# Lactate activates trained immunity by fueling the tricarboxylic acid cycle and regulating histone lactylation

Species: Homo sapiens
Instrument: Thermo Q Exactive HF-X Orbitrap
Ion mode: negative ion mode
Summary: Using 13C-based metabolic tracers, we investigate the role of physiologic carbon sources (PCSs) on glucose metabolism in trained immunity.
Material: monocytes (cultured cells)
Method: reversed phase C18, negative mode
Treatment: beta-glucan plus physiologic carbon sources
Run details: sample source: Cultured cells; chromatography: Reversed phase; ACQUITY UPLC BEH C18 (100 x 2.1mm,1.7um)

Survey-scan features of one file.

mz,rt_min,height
214.049,9.68,3.9e4
662.333,9.68,3.5e4
341.270,9.68,2.4e4
303.233,9.70,1.4e5
448.256,9.70,9.8e4
640.328,9.70,5.1e4
72.927,9.70,4.9e4
533.288,9.73,1.8e5
580.306,9.73,1.8e5
150.056,9.73,2.4e4
181.072,9.73,1.6e4
120.820,9.76,1.3e5
529.280,9.76,1.2e5
525.300,9.76,9.5e4
131.324,9.76,8.0e4
196.038,9.76,5.9e4
654.343,9.76,4.9e4
141.439,9.76,4.6e4
568.305,9.76,4.1e4
303.797,9.76,3.7e4
520.980,9.76,3.1e4
527.608,9.76,2.4e4
122.002,9.76,1.8e4
131.574,9.76,1.7e4
153.087,9.78,1.3e5
153.336,9.78,1.2e5
552.294,9.78,8.4e4
1025.568,9.78,7.8e4
680.322,9.78,3.8e4
602.290,9.78,3.6e4
438.263,9.78,3.6e4
257.228,9.78,2.6e4
523.463,9.78,2.3e4
125.072,9.79,1.7e5
147.085,9.79,1.6e5
1043.614,9.79,8.4e4
536.277,9.79,5.7e4
125.073,9.79,4.5e4
224.070,9.79,4.1e4
147.336,9.79,3.7e4
